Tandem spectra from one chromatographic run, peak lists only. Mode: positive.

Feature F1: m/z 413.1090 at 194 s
111.0474   20, 135.0454   155, 145.0294   84, 147.0447   56, 163.0398   1000, 164.0424   131, 181.0536   22, 410.1638   22, 411.1589   34

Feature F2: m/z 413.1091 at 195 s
135.0458   93, 145.0287   122, 147.0459   104, 163.0404   1000, 164.0441   85, 173.0586   84, 201.0516   61, 219.0653   97, 410.1683   79, 411.1761   76

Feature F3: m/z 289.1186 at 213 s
188.0752   70, 216.0977   78, 229.0978   1000, 230.1043   417, 231.1076   111, 243.1153   122, 244.0975   91, 244.1212   82, 271.1074   95, 289.1202   228

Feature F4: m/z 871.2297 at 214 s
145.0261   54, 163.0403   1000, 164.0445   107, 255.0698   84, 283.0632   276, 284.0673   59, 325.0690   131, 337.0956   61, 343.0876   77, 517.1352   87

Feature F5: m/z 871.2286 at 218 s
163.0395   1000, 164.0436   72, 255.0655   55, 283.0606   314, 301.0724   62, 319.0820   63, 325.0738   170, 343.0827   132, 517.1367   126, 518.1348   89

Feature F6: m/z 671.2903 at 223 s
147.0448   229, 163.0403   214, 293.1537   180, 311.1643   270, 329.1757   1000, 330.1782   159, 347.1823   139, 668.2296   160, 669.2671   166, 669.3299   148

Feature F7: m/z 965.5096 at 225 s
145.0503   53, 163.0615   52, 229.1221   45, 239.1802   69, 257.1544   38, 285.1859   1000, 286.1887   219, 287.1932   29, 303.1966   412, 304.1993   86

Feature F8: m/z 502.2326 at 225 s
135.0468   589, 147.0471   386, 150.0918   290, 163.0391   1000, 177.0582   520, 239.1793   537, 285.1880   594, 311.0963   404, 429.1195   334, 500.2035   584

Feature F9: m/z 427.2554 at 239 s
84.0459   85, 86.0984   799, 141.0687   64, 163.0409   138, 197.1292   1000, 198.1326   105, 199.1818   61, 203.1401   385, 225.1229   167, 338.2083   90

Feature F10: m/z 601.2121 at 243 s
135.0445   71, 163.0396   1000, 164.0444   65, 229.1085   208, 245.0798   96, 247.1151   67, 598.1720   56, 598.2155   88, 598.2592   55, 599.2350   74

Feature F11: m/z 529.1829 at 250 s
117.0359   67, 145.0298   201, 149.0588   45, 163.0404   605, 164.0444   60, 177.0557   1000, 178.0577   49, 325.0693   60, 527.1927   47, 527.2297   39

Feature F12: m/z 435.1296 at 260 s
81.0352   221, 119.0499   209, 147.0454   509, 163.0409   204, 175.0391   994, 176.0421   118, 193.0499   646, 201.0555   168, 243.0656   1000, 244.0708   117

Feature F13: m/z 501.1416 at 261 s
120.0818   152, 135.0448   109, 137.0591   125, 145.0270   167, 147.0432   747, 151.0761   112, 163.0401   1000, 164.0432   122, 189.0539   271, 499.2080   125

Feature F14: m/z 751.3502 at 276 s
120.0829   10, 136.0766   13, 145.0495   12, 163.0382   20, 229.1105   11, 247.1181   24, 748.3286   13, 748.4256   20, 749.3188   12, 751.3508   1000

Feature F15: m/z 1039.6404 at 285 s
310.2115   294, 492.3199   228, 510.3278   375, 591.3890   223, 609.3950   252, 680.4323   313, 681.4334   193, 793.5234   352, 906.6036   239, 1039.6365   1000

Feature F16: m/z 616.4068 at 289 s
98.0986   1000, 163.0388   453, 386.2445   372, 393.9715   370, 413.9780   391, 477.9918   750, 485.3120   366, 540.0036   946, 558.0167   451, 616.4083   495

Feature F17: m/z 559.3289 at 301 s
86.0981   126, 145.0300   77, 163.0395   64, 177.0547   165, 180.1021   59, 191.0715   1000, 192.0750   131, 195.0924   54, 556.2102   43, 557.2289   86

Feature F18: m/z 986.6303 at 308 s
163.0413   82, 984.4030   39, 986.6287   1000

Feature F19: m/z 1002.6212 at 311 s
390.2393   21, 489.3036   20, 572.3397   25, 590.3527   23, 671.4122   31, 689.4190   22, 760.4593   59, 761.4636   18, 873.5380   21, 1002.6225   1000

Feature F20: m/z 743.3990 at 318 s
183.1510   611, 211.1452   360, 219.1358   83, 281.1510   766, 282.1535   140, 316.1868   1000, 317.1904   184, 428.2203   186, 429.2198   53, 525.2672   86

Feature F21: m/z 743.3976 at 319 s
183.1496   612, 184.1552   93, 211.1460   637, 219.1317   113, 281.1488   899, 282.1527   277, 316.1872   1000, 317.1927   273, 428.2197   334, 525.2689   121

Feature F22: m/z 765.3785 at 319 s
632.3430   103, 633.3528   55, 679.3487   86, 747.3644   95, 762.3766   65, 765.3787   1000

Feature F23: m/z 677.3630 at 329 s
422.2056   19, 494.2758   127, 495.2794   41, 632.3520   13, 677.3628   1000

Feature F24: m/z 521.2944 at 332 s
225.1222   41, 295.1274   394, 296.1321   64, 362.2053   105, 363.2081   37, 407.2255   23, 408.2113   887, 409.2163   201, 410.2161   27, 521.2943   1000

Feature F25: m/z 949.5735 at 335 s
120.0817   49, 263.1756   64, 394.3151   49, 517.3427   48, 602.4100   46, 630.4222   85, 949.5768   1000

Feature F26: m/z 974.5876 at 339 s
86.0984   59, 974.5921   1000

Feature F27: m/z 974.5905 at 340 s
408.1809   23, 555.1703   19, 972.3670   22, 974.5894   1000

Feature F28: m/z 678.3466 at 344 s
382.1741   76, 422.2086   52, 450.2010   25, 468.2107   65, 495.2593   72, 496.2569   35, 565.2653   346, 566.2670   86, 567.2634   30, 678.3463   1000

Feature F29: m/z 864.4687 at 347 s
136.0765   48, 703.4423   64, 731.4299   41, 864.4670   1000

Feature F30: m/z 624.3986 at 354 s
393.9693   23, 475.9925   24, 477.9898   44, 540.0063   126, 558.0168   41, 622.0283   1000

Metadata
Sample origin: Coffea arabica
Instrument: maXis
Sample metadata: latitude and longitude as deposited: 32.87 N, 117.23 W; material: brewed liquid coffee; caffeine: caffeinated; method: C18 reverse phase UHPLC, maXis Impact HD, ESI positive; extract: ethanol-water (9:1)
Project: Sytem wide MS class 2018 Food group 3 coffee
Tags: coffee, food, GFOP
Accession: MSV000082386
